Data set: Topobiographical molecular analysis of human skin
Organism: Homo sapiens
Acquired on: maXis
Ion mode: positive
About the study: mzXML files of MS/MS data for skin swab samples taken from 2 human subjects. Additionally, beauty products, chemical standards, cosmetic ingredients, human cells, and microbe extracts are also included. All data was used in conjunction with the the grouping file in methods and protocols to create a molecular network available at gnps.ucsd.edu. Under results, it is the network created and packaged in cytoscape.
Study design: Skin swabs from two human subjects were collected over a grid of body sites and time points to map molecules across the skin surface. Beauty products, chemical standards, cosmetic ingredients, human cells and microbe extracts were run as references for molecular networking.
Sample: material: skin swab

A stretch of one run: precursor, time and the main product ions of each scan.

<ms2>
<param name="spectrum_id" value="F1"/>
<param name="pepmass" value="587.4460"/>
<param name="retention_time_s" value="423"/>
<masses>109.1022 124.0791 133.0864 142.1171 177.1094 377.2211 387.3968 439.2061 451.2757 559.2938 565.2860 569.4269 578.4417 578.9118 579.4105 580.4135 581.4001 581.8911</masses>
<heights>21 21 100 24 26 20 20 21 21 21 23 27 22 83 62 29 39 45</heights>
</ms2>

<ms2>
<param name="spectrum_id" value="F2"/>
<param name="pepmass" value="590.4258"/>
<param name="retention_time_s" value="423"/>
<masses>133.0866 168.1455 233.1985 285.2738 313.2775 327.7603 333.1871 337.1052 365.1387 411.3630 429.3762 578.9147 579.4176 581.3890 581.8934 587.4201 587.9235 588.4252</masses>
<heights>14 7 8 9 7 12 7 14 11 12 9 15 23 12 9 82 100 31</heights>
</ms2>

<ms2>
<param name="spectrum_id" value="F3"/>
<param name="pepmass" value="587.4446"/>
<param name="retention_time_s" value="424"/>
<masses>133.0841 137.0948 145.1312 166.0867 309.2016 334.1514 377.2349 409.7941 411.3585 485.3203 578.9073 579.4166 579.9182 584.4178 584.4772 585.2613 585.3469 585.9012</masses>
<heights>31 27 27 26 27 29 45 39 38 40 100 29 42 45 46 37 39 29</heights>
</ms2>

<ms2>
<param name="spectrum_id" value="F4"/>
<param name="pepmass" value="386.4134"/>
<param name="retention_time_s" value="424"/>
<masses>110.1062 129.0544 218.0004 236.9969 241.1624 273.2138 316.2228 324.3562 326.2035 333.6790 350.3803 351.3732 362.7072 368.3878 369.3939 370.3944 370.8136</masses>
<heights>6 7 7 6 6 6 7 10 6 9 10 6 8 100 55 4 6</heights>
</ms2>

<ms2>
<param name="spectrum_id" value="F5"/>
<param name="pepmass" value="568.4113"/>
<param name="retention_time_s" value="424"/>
<masses>133.0856 277.1519 285.2836 350.7846 377.2125 450.2751 556.8937 557.3945 557.9016 558.1986 558.9034 559.3725 559.8820 560.3777 565.3583 565.4070 565.9116 566.4153</masses>
<heights>13 7 9 7 6 11 26 35 13 7 7 23 9 23 7 88 100 54</heights>
</ms2>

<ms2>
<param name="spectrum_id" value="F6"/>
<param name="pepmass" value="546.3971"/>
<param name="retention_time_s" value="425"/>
<masses>131.0701 133.0862 146.0860 166.0943 177.1107 213.1226 377.2110 378.2227 439.2531 534.8901 535.3807 535.8844 537.3629 537.8619 538.3627 543.3986 543.8997 544.3961</masses>
<heights>9 18 11 9 10 8 8 8 10 33 28 15 30 16 9 100 75 45</heights>
</ms2>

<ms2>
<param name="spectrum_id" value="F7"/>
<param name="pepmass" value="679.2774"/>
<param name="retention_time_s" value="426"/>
<masses>106.0714 112.0297 125.0964 187.0951 231.1384 261.1477 265.1017 337.1053 338.1113 365.1355 366.1379 367.1431 425.9816 481.2900 511.2503 557.3981 677.3506 677.4568</masses>
<heights>4 4 6 3 4 4 3 44 15 100 24 4 4 3 4 4 25 8</heights>
</ms2>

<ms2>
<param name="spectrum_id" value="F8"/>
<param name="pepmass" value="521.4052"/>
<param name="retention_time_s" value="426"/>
<masses>102.0671 133.0852 177.1114 243.1480 254.1365 285.2756 333.1940 353.2165 406.2491 415.2639 512.8715 513.3746 513.8749 514.3730 515.3500 515.7192 515.8517 516.3503</masses>
<heights>6 25 15 6 7 8 8 5 5 6 100 57 14 9 35 6 24 9</heights>
</ms2>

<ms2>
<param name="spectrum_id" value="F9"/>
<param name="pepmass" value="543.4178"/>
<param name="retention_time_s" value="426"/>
<masses>102.0745 117.0899 133.0848 215.1417 227.1309 229.0814 245.2240 377.2163 509.9866 525.3743 527.3685 532.8955 534.8809 535.3809 537.3243 537.3569 541.3060 541.4112</masses>
<heights>28 24 26 31 25 25 27 36 25 40 26 26 95 100 29 33 37 29</heights>
</ms2>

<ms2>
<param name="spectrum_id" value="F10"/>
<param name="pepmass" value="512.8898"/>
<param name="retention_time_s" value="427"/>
<masses>97.1020 102.0643 133.0862 177.0990 177.1087 188.1054 199.1279 221.1408 275.2253 285.2834 311.2957 329.3027 371.7826 393.8093 406.2531 509.8210 510.3442 511.3544</masses>
<heights>36 36 64 55 51 39 39 100 40 61 42 55 40 42 52 63 52 46</heights>
</ms2>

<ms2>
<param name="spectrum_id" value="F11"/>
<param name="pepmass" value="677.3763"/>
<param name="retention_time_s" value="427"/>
<masses>110.0749 142.9402 163.0808 177.1125 185.1259 193.0292 195.0562 209.0898 239.0842 315.1275 337.1045 338.1122 365.1361 366.1394 387.2575 481.8004 645.6353 673.6734</masses>
<heights>5 4 5 4 4 5 5 5 6 5 74 13 100 23 5 5 5 5</heights>
</ms2>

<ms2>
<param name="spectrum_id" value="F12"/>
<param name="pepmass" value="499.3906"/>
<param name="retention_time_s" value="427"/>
<masses>127.1507 133.0864 177.1102 199.1206 221.1405 243.1239 330.2385 333.1887 384.2333 392.7465 395.2259 482.3451 490.8581 491.3606 491.8592 492.3625 493.3353 493.8398</masses>
<heights>5 19 9 4 5 5 7 5 7 11 7 8 100 55 16 6 39 18</heights>
</ms2>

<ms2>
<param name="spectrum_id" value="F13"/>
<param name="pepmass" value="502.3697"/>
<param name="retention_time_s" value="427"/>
<masses>133.0864 177.1111 210.1205 221.1395 265.1592 285.2795 421.2401 482.8414 490.8573 491.3600 491.8615 493.3358 493.8371 494.3405 499.3720 499.8710 500.3729 500.8673</masses>
<heights>15 12 10 9 11 11 10 13 96 73 39 73 41 13 100 81 33 11</heights>
</ms2>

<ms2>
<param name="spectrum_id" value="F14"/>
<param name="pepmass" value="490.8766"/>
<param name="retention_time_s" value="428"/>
<masses>133.0899 177.1122 186.1147 199.1262 210.1131 221.1409 255.1455 308.2304 337.2331 384.2369 384.7294 454.3587 481.2749 482.8397 483.8409 487.8201 488.3296 489.3249</masses>
<heights>75 100 38 40 43 41 46 41 40 63 60 40 48 62 40 63 87 59</heights>
</ms2>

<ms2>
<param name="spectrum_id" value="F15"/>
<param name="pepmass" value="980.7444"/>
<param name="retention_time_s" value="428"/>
<masses>113.0569 133.0885 143.0002 187.1550 233.1894 259.1525 284.1329 386.3957 396.3506 479.2685 491.2028 509.3997 679.2949 742.1375 896.6725 963.7327 967.6332 978.6609</masses>
<heights>64 58 64 67 61 56 72 67 64 58 58 61 67 100 64 89 64 67</heights>
</ms2>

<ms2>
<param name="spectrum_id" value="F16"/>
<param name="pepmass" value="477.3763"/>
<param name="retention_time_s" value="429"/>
<masses>102.0659 121.1011 133.0861 177.1110 197.2258 232.1390 265.1569 285.2776 309.1842 370.7344 373.2127 468.8434 469.3448 469.8444 470.3539 471.3215 471.8241 472.3290</masses>
<heights>8 5 9 7 5 4 4 7 6 5 7 100 44 13 5 64 22 10</heights>
</ms2>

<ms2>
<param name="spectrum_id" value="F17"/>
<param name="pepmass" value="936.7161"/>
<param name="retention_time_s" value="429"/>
<masses>105.0685 107.0505 111.0429 113.0675 133.0881 177.1074 184.0780 278.1391 395.3575 441.2892 449.2506 460.1846 744.5499 836.8589 839.5673 916.1865 919.6522 920.6618</masses>
<heights>37 40 39 45 77 40 39 39 61 37 37 39 47 37 37 42 100 48</heights>
</ms2>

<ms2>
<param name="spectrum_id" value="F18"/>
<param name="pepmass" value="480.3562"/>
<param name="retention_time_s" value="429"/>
<masses>133.0867 177.1115 221.1363 254.1433 298.1647 333.1898 362.2238 373.2147 447.3240 468.8424 469.3448 469.8475 470.3849 471.3246 471.8211 477.3553 477.8637 478.3606</masses>
<heights>16 17 14 12 12 12 18 18 13 79 69 25 14 100 80 38 51 25</heights>
</ms2>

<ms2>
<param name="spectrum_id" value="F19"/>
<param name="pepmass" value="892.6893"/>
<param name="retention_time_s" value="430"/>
<masses>122.0817 127.1530 131.0725 133.0866 146.0886 175.0996 177.1133 221.1346 222.1475 285.2750 329.3044 575.6240 666.9514 795.5503 796.5388 875.6254 876.6424 889.6172</masses>
<heights>15 16 21 56 13 13 19 32 15 18 29 13 15 24 25 100 31 14</heights>
</ms2>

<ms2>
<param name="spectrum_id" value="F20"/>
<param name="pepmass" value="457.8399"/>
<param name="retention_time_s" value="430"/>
<masses>133.0870 177.1113 188.1033 232.1266 333.1874 340.2109 340.7094 348.7253 351.1980 351.7016 446.8317 447.3322 447.8348 449.3090 449.8107 450.3124 455.3458 455.8433</masses>
<heights>15 7 8 9 9 11 7 7 23 8 52 40 15 100 55 22 24 16</heights>
</ms2>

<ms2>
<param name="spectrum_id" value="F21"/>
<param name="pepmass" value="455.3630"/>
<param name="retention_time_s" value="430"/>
<masses>102.0675 133.0836 166.0919 221.1382 298.1635 325.2878 340.2060 340.7067 348.7177 351.2013 437.2313 438.8211 439.3571 446.8322 447.3324 447.8350 449.3104 449.8133</masses>
<heights>10 13 9 12 10 12 9 12 15 28 11 9 11 100 67 29 65 39</heights>
</ms2>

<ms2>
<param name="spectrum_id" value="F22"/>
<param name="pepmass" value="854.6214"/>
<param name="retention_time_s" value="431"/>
<masses>133.1062 151.1127 161.0682 182.0041 184.0699 188.0157 200.1039 209.9794 277.2215 360.1220 399.2297 439.3229 515.4053 571.2818 850.6404 851.5668 851.6368 852.6326</masses>
<heights>23 39 26 21 21 26 22 21 21 21 21 23 21 21 100 22 55 33</heights>
</ms2>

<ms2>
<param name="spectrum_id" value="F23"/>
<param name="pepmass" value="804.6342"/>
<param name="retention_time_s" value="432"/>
<masses>133.0857 141.1652 175.0977 177.1117 221.1397 265.1624 285.2769 286.2830 311.1881 325.2712 329.3065 479.3452 547.4113 548.4083 591.3624 787.5781 788.5829 789.5940</masses>
<heights>25 10 10 14 24 18 15 11 19 19 17 11 15 17 13 100 49 13</heights>
</ms2>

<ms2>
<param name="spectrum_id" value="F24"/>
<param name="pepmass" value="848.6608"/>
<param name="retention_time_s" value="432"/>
<masses>133.0844 175.0444 188.1574 265.0954 271.1704 359.2698 397.2480 443.2405 466.3083 516.3069 566.3550 798.9636 809.3546 831.6024 832.6155 833.5985 845.5205 846.5555</masses>
<heights>76 64 51 53 60 64 51 51 56 71 64 58 58 100 98 53 71 53</heights>
</ms2>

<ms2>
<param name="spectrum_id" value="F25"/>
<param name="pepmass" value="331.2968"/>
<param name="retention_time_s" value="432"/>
<masses>93.0698 95.0863 105.0337 111.1184 123.1170 137.1329 149.0600 150.0644 221.2231 239.2357 240.2404 257.2479 311.1882 313.2729 314.2793 315.2805 317.2006 329.1981</masses>
<heights>5 5 13 6 5 10 100 17 13 66 13 22 7 74 18 6 7 6</heights>
</ms2>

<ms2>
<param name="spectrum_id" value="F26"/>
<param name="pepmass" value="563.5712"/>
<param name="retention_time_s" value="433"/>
<masses>99.0435 114.0910 121.0973 130.1137 149.1321 153.0177 163.1506 240.2464 265.2468 282.2780 283.2823 284.2864 313.1896 365.2032 434.2368 530.3701 561.3316 561.3698</masses>
<heights>4 5 4 4 7 4 4 4 11 100 15 6 4 4 4 4 4 7</heights>
</ms2>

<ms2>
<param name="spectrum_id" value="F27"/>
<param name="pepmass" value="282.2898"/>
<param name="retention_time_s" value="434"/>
<masses>95.0862 97.0638 97.1021 109.1004 111.1152 121.1035 125.0967 135.1159 139.1160 142.1216 149.1322 181.1586 184.1715 212.2042 243.2333 247.2405 248.2418 265.2528</masses>
<heights>24 19 42 30 25 21 30 41 19 40 20 26 36 21 20 89 18 100</heights>
</ms2>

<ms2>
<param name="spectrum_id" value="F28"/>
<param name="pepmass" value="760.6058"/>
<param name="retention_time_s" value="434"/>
<masses>125.0992 125.1365 133.0839 212.0443 273.1843 279.1812 285.2784 329.3036 340.2521 353.2170 365.1325 435.3021 547.3330 743.5483 743.6658 744.5549 745.5657 757.5096</masses>
<heights>12 11 21 14 12 12 18 35 12 16 19 12 14 100 15 43 12 14</heights>
</ms2>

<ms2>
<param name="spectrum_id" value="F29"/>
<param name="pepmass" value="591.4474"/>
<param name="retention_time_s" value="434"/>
<masses>95.0851 107.0475 107.0863 117.0717 123.1147 133.1007 145.0498 145.1028 147.1135 157.1010 159.1160 243.1736 393.3532 411.3621 412.3648 413.3694 429.3706 430.3716</masses>
<heights>1 1 1 1 2 2 1 2 2 4 2 2 2 100 30 6 7 4</heights>
</ms2>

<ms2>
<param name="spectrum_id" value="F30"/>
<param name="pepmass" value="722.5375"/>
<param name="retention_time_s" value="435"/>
<masses>125.0653 179.1240 213.1111 219.1026 237.1316 283.2559 309.1879 365.1385 383.1274 467.3733 569.3301 631.3329 689.4515 701.5224 702.5386 718.5563 719.5638 720.4664</masses>
<heights>31 30 31 32 26 27 26 31 27 29 31 27 37 44 31 100 44 53</heights>
</ms2>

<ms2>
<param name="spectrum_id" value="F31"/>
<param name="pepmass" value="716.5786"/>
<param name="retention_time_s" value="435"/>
<masses>117.0950 133.0848 161.1187 177.1117 221.1378 223.1554 265.1627 285.2788 286.2843 309.1887 329.3069 353.2222 397.2521 503.3046 504.3073 699.5248 700.5275 701.5308</masses>
<heights>7 21 7 16 12 6 23 19 7 16 12 9 6 8 11 100 53 17</heights>
</ms2>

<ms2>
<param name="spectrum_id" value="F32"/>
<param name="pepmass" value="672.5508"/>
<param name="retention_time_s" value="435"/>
<masses>117.0913 133.0855 177.1122 221.1375 241.2511 265.1634 285.2790 286.2825 309.1872 329.3054 353.2146 435.3727 459.2798 567.4523 568.4435 655.4981 656.5026 657.5067</masses>
<heights>6 20 13 9 7 11 22 7 11 9 10 4 11 5 5 100 54 12</heights>
</ms2>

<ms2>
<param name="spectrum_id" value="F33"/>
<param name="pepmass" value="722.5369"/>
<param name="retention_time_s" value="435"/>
<masses>111.0807 111.1184 211.0959 232.1100 249.0626 254.1542 271.1737 279.1183 307.2587 351.2318 365.1384 379.1452 407.2105 423.2740 690.4196 718.5591 719.4927 719.5546</masses>
<heights>40 33 35 29 29 31 35 31 33 32 32 32 31 33 36 47 40 100</heights>
</ms2>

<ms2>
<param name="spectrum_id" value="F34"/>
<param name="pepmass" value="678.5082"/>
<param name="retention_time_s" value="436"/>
<masses>115.9697 119.0885 241.0978 249.1504 284.2639 307.2646 335.2246 337.1050 338.1102 339.1038 360.1372 365.1357 366.1399 657.5195 658.5139 674.5304 675.5377 676.5410</masses>
<heights>3 3 3 3 3 3 3 40 13 4 3 100 16 3 5 10 10 3</heights>
</ms2>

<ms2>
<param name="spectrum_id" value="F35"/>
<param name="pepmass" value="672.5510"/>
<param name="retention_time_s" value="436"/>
<masses>117.0909 133.0859 175.0975 177.1133 197.2234 221.1379 241.2546 265.1651 285.2787 286.2831 309.1929 329.3055 353.2177 459.2775 611.4710 655.4997 656.5036 657.5042</masses>
<heights>4 15 3 19 7 10 4 5 20 4 6 16 7 13 6 100 44 9</heights>
</ms2>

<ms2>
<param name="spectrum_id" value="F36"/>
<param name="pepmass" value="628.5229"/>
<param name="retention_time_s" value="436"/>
<masses>133.0861 177.1130 221.1369 241.2511 265.1635 275.1698 285.2771 286.2811 309.1938 327.2026 329.3044 353.2196 373.3334 415.2524 523.4177 611.4726 612.4775 613.4781</masses>
<heights>14 16 10 5 8 3 15 4 6 6 16 4 6 23 6 100 39 13</heights>
</ms2>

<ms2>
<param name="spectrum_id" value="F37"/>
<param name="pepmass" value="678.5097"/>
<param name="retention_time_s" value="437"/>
<masses>157.0978 168.9226 214.1604 220.1401 221.0496 277.2250 307.2334 307.2598 316.9165 329.3030 337.1037 338.1063 365.1371 366.1380 467.3182 674.5329 675.4578 675.5259</masses>
<heights>4 4 4 4 4 4 4 7 5 5 43 11 100 28 4 11 5 10</heights>
</ms2>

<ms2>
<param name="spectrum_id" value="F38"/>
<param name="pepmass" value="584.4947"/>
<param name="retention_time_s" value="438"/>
<masses>127.1492 133.0850 177.1103 195.1217 221.1396 222.1439 265.1653 285.2792 286.2784 309.1903 329.3065 353.2145 371.2294 372.2303 523.4188 567.4462 568.4509 569.4521</masses>
<heights>3 14 9 2 6 2 7 8 3 3 9 5 20 4 3 100 34 7</heights>
</ms2>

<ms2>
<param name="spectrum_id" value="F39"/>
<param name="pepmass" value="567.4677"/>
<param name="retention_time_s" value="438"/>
<masses>127.1463 133.0854 175.0981 177.1130 197.2221 221.1365 241.2527 265.1644 269.2453 283.1723 285.2763 329.3043 371.2268 372.2318 532.3503 551.4202 552.4167 565.3481</masses>
<heights>17 100 18 37 14 34 18 16 15 17 58 14 24 21 14 14 19 15</heights>
</ms2>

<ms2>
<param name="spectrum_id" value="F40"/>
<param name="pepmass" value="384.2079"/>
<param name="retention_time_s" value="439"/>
<masses>95.0888 153.1628 199.1291 206.0965 228.0807 233.1075 243.0527 251.0432 251.0860 252.0972 272.0662 273.0713 289.2920 298.1463 299.1496 304.1462 317.2181 319.1625</masses>
<heights>12 11 13 11 15 12 11 11 26 15 100 27 14 12 14 11 12 13</heights>
</ms2>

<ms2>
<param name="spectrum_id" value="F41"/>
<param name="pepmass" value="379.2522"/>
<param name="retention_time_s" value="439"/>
<masses>105.0331 129.0331 176.0625 177.0689 178.0770 202.0646 203.0729 204.0806 205.0826 220.0720 232.0755 233.0779 250.0862 251.0890 252.0941 268.0996 334.1603 363.2101</masses>
<heights>9 2 5 7 3 2 14 29 6 2 36 7 100 18 3 2 2 1</heights>
</ms2>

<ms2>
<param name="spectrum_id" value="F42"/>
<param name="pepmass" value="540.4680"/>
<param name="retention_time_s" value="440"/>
<masses>117.0914 133.0861 177.1114 197.2256 221.1384 241.2523 265.1660 283.1739 285.2784 286.2827 309.1924 327.2015 328.2043 329.3049 479.3943 523.4211 524.4230 525.4285</masses>
<heights>2 15 11 2 7 3 2 3 9 2 2 14 3 7 2 100 28 6</heights>
</ms2>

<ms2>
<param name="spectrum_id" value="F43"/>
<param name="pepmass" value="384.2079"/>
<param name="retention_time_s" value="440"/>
<masses>97.1041 105.0726 108.0857 143.0074 147.9763 175.1496 180.0887 210.0370 223.0909 251.0831 253.0938 256.7743 272.0666 321.2349 342.1731 345.2398 381.2542 382.4418</masses>
<heights>14 18 17 15 18 14 15 16 16 15 27 15 100 15 18 17 14 15</heights>
</ms2>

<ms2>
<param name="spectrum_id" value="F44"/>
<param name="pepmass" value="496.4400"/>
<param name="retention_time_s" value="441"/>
<masses>133.0860 177.1124 197.2245 221.1376 239.1509 241.2532 265.1636 283.1754 284.1790 285.2785 286.2830 329.3042 330.3094 391.3396 435.3680 479.3944 480.3969 481.3992</masses>
<heights>15 12 2 3 1 2 1 18 3 10 2 4 1 2 2 100 23 4</heights>
</ms2>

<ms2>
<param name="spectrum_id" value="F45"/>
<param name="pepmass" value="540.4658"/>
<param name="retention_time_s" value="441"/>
<masses>133.0844 134.0898 139.1479 177.1114 191.1859 197.2280 221.1380 241.2497 264.9401 265.1632 285.2786 327.1995 329.3010 435.3652 479.3878 523.4214 524.4259 525.4238</masses>
<heights>14 4 5 9 4 6 7 6 4 9 13 22 7 8 6 100 51 10</heights>
</ms2>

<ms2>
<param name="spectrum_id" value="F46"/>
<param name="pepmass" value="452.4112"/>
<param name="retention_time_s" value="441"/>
<masses>133.0863 155.1808 177.1125 197.2256 221.1387 222.1376 239.1485 240.1512 241.2529 285.2781 329.3052 369.2965 370.3026 391.3419 413.3775 435.3688 436.3710 437.3726</masses>
<heights>20 2 7 3 3 2 42 5 2 10 4 7 4 3 3 100 27 7</heights>
</ms2>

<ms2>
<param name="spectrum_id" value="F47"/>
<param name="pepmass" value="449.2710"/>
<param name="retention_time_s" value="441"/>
<masses>133.0857 151.0998 171.1383 177.1134 197.2257 206.1079 221.1397 239.1478 241.2535 252.9717 285.2788 329.3017 347.3174 369.2955 370.3026 391.3406 435.3682 436.3703</masses>
<heights>13 4 6 11 6 2 6 37 5 3 13 5 5 27 8 5 100 8</heights>
</ms2>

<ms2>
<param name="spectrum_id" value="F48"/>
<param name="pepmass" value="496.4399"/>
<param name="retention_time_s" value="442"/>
<masses>133.0869 177.1117 222.1414 227.1250 241.2498 265.1653 283.1741 284.1777 285.2810 286.2889 311.2572 329.3063 392.3432 435.3620 438.3492 479.3941 480.3933 481.3984</masses>
<heights>12 17 5 5 7 6 37 6 14 5 6 9 4 5 5 100 26 10</heights>
</ms2>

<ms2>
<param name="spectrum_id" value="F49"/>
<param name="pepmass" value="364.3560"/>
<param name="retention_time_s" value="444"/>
<masses>89.0591 107.0684 113.1361 133.0863 141.1633 151.0966 152.1006 153.1015 155.1775 197.2284 198.2323 213.2193 241.2525 243.0994 285.2818 347.3150 348.3156 349.3214</masses>
<heights>3 6 4 34 5 100 10 4 4 9 4 4 4 6 13 93 30 9</heights>
</ms2>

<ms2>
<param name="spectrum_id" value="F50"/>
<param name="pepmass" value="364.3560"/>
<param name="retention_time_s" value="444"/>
<masses>133.0853 141.1644 151.0961 152.0966 159.1161 161.0217 164.0762 171.1155 176.0901 197.2246 215.1680 243.1022 244.1144 285.2809 287.2831 347.3153 348.3168 349.3173</masses>
<heights>25 7 100 28 7 7 7 7 7 15 7 11 6 17 7 74 26 9</heights>
</ms2>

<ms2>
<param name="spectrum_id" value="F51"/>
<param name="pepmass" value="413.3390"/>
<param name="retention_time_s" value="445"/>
<masses>109.1008 127.1462 142.0768 177.0835 195.1011 195.1733 197.1336 228.0925 263.0469 269.0821 297.2508 308.1501 336.3027 368.3481 375.3566 379.3230 393.3643 411.3219</masses>
<heights>52 45 68 45 57 52 45 52 45 52 50 48 73 50 59 55 48 100</heights>
</ms2>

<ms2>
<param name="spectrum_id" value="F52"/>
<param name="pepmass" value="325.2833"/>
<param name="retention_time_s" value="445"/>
<masses>107.0752 133.0809 160.0921 165.0224 174.9890 176.8931 200.1178 203.9186 245.8815 261.8969 265.2604 269.1376 273.1678 275.1924 285.2828 289.2904</masses>
<heights>78 81 93 70 74 93 93 70 100 78 93 74 100 74 78 70</heights>
</ms2>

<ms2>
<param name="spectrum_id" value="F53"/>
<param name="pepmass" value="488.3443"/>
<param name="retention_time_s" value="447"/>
<masses>125.1411 138.1351 160.9942 161.0118 178.1038 184.0727 195.1196 255.2124 273.1713 357.1514 391.0843 391.3416 392.3455 408.3781 411.3194 436.3817 450.3008 485.3245</masses>
<heights>7 6 7 7 6 6 16 6 7 7 6 100 25 12 7 10 7 8</heights>
</ms2>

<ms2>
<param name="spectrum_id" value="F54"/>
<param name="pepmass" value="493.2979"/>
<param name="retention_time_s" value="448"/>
<masses>129.0704 133.0880 146.9455 155.1402 177.1102 191.0349 227.1510 295.2291 329.1984 359.2212 373.1570 404.1793 413.3245 414.3311 429.3350 439.3483 486.4165 491.3337</masses>
<heights>7 7 7 7 7 7 7 12 11 8 8 7 100 36 10 7 7 10</heights>
</ms2>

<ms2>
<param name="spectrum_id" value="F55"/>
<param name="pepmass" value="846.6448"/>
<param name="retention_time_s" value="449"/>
<masses>165.0533 283.0183 283.1020 283.2629 284.2675 337.1971 365.1376 369.2803 411.2368 521.4249 553.2077 673.1380 829.5876 830.5941 842.3096 843.5526 844.5705 844.6133</masses>
<heights>7 8 8 100 19 7 8 8 8 7 7 7 11 8 7 9 7 7</heights>
</ms2>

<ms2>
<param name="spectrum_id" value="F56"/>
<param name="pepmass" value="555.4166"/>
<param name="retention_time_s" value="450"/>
<masses>93.0736 102.0639 151.0712 211.1161 233.0833 254.1495 297.2613 305.1562 309.2776 310.2817 311.2928 350.3232 353.2879 384.1947 476.3353 546.8885 549.4260 553.3842</masses>
<heights>12 10 9 9 13 10 9 12 100 12 17 9 9 10 9 24 10 10</heights>
</ms2>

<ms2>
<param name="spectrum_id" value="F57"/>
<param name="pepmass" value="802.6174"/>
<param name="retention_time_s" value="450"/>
<masses>105.0359 133.0833 177.1114 183.0302 265.1635 283.2630 284.2655 285.2667 321.1458 337.2407 365.1440 380.1486 403.2003 428.2625 785.5566 786.5643 800.5291 801.0751</masses>
<heights>6 9 6 8 6 100 26 9 6 6 12 7 6 10 19 11 9 6</heights>
</ms2>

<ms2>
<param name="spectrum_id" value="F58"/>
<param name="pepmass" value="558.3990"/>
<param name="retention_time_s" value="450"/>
<masses>122.0620 133.0843 177.1101 253.1394 265.1570 283.1721 309.2784 310.2839 311.2842 546.8892 547.3891 547.8969 549.3582 550.3679 555.3989 555.8980 556.3949 556.4576</masses>
<heights>10 25 19 11 10 14 100 26 18 18 16 20 19 16 47 70 36 17</heights>
</ms2>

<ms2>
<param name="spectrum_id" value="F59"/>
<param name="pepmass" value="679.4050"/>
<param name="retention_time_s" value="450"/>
<masses>95.0481 149.0594 151.1151 225.1625 271.2130 274.1778 337.1050 338.1055 365.1357 366.1357 367.1441 434.3157 440.7285 457.3468 529.3726 642.4371 677.4736 679.4136</masses>
<heights>2 2 3 2 2 3 44 9 100 27 6 3 3 3 2 4 2 3</heights>
</ms2>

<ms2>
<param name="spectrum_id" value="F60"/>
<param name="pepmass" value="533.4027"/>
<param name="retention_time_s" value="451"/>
<masses>133.0853 135.1177 221.1440 309.2787 310.2846 392.7450 435.3691 452.3936 453.4010 457.3486 459.2893 524.8707 525.3764 525.8693 526.3749 527.3505 527.8455 531.3298</masses>
<heights>11 7 7 100 28 7 31 61 19 66 8 31 39 16 8 44 11 8</heights>
</ms2>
